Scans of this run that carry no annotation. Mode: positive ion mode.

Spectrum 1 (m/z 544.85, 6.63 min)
173.54:5 173.55:7 258.82:2 270.52:2 290.50:9 308.53:6 364.61:2 382.64:100 383.64:33 544.85:80

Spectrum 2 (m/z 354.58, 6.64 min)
130.22:9 173.55:7 278.45:8 286.46:4 304.49:35 305.50:5 318.52:11 336.55:38 337.55:5 354.58:100

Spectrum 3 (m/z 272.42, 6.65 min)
101.16:21 177.27:37 191.30:17 195.29:38 237.35:100 255.38:71 272.42:29 272.43:20 272.47:16 272.49:18

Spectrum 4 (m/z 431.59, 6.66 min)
97.20:12 125.22:20 153.24:20 171.27:7 173.54:13 189.30:10 203.33:10 227.35:9 259.41:100 260.42:12

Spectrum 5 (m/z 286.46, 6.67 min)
101.16:7 125.18:25 127.20:8 150.20:9 209.32:8 216.32:13 251.38:24 269.41:31 286.46:100 286.50:14

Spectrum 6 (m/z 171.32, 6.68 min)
55.11:31 72.12:84 83.17:23 89.16:63 106.36:2 108.06:3 111.19:2 112.60:2 131.10:3 171.32:100

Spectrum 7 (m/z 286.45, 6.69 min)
101.16:14 125.18:74 127.20:19 205.33:11 209.32:23 216.32:12 251.38:62 269.40:75 286.46:100 286.50:21

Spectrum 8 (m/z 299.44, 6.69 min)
71.12:15 95.18:16 99.14:75 119.20:16 123.20:20 165.25:25 183.28:82 299.47:15 299.49:16 299.53:100

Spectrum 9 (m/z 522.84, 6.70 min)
100.21:100 101.22:5 114.24:9 173.54:4 243.40:6 246.41:6 262.42:3 360.63:18 361.64:5 522.85:63

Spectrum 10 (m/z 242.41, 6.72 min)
70.13:20 73.15:13 132.11:29 150.13:17 160.13:12 173.55:10 178.16:18 182.33:46 242.39:12 242.42:100

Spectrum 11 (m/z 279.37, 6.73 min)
149.17:4 173.54:2 201.25:11 219.27:34 279.37:100 279.40:2 279.43:1 279.45:1 279.48:2 279.51:1

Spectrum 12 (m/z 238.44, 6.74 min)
57.13:15 89.15:80 133.22:39 145.27:18 151.25:49 179.28:18 197.31:22 207.36:100 238.38:12 238.44:12

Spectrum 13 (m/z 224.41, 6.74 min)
57.13:36 89.15:100 90.15:53 99.14:34 109.21:40 134.22:24 151.25:27 152.25:28 207.34:37 208.37:57

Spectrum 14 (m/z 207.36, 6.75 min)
55.11:25 57.13:52 83.17:7 89.15:100 101.20:7 130.22:3 133.22:13 145.27:4 151.25:9 207.36:2

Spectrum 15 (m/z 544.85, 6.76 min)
290.50:9 382.64:100 383.64:30 544.85:87

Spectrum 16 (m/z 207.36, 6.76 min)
55.11:46 57.13:100 58.13:23 85.04:30 89.15:98 90.15:54 91.15:75 127.25:22 153.25:16 191.35:30

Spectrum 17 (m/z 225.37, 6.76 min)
57.13:35 89.15:100 90.15:50 99.14:43 109.21:54 118.10:27 151.25:29 152.25:27 207.34:40 208.37:55

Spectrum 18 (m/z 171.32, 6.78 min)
55.11:21 72.12:78 83.17:21 89.16:62 108.06:2 149.12:4 171.32:100

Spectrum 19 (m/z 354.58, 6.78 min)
88.13:29 95.18:21 173.55:13 202.32:14 262.40:17 294.46:71 304.49:16 336.55:27 354.54:100 354.58:42

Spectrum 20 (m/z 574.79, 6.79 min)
173.54:69 225.34:22 281.42:56 282.42:9 380.62:100 381.63:20 507.66:12 542.83:41 543.84:16 574.89:40

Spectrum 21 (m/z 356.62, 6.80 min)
103.18:60 125.22:7 147.25:100 148.25:9 165.28:7 173.54:24 205.35:10 339.57:16 356.55:8 356.60:14

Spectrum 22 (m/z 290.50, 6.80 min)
150.50:3 173.54:16 190.27:6 204.28:5 232.31:13 249.44:3 250.33:6 272.47:3 290.46:15 290.50:100

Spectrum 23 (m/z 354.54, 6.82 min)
80.13:13 88.13:25 95.18:19 202.32:13 205.33:10 234.38:13 262.40:16 294.46:63 354.54:100 354.58:10

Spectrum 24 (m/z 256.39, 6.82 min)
173.54:3 196.31:7 197.32:2 212.35:18 224.33:19 256.39:100 256.42:3 256.44:2 256.46:8 256.52:3

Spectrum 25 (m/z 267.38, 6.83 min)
115.24:23 165.30:13 209.32:27 227.30:17 249.40:20 249.44:15 267.39:100 267.42:15 267.45:67 267.47:84

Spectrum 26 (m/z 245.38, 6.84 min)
81.15:19 93.16:22 121.22:67 135.25:22 139.25:32 145.25:19 163.27:39 185.30:18 227.35:33 245.38:100

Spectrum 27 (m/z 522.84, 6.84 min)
114.24:86 154.28:14 173.54:17 228.39:7 229.37:13 246.41:70 247.42:10 360.63:25 408.63:17 522.85:100

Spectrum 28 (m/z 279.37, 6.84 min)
87.13:1 101.16:4 149.17:4 173.22:1 201.25:10 219.27:38 261.46:3 279.37:100 279.40:2 279.49:2

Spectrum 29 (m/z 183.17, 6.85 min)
57.00:17 99.08:17 101.06:13 114.08:100 119.09:59 123.20:15 132.11:15 142.10:21 142.12:24 183.37:16

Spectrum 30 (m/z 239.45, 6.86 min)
89.15:6 108.18:3 109.14:4 151.27:28 165.30:5 173.54:10 175.29:4 221.42:100 239.36:5 239.45:75

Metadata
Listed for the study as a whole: Synechococcus, environmental samples
Mass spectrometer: Orbitrap ID-X
Method: Orbitrap ID-X, positive mode, MS2
Extract: PPL solid-phase extraction
Material: algal extract
Study: DOM Interlab-LCMS 2021 - lab13
Repository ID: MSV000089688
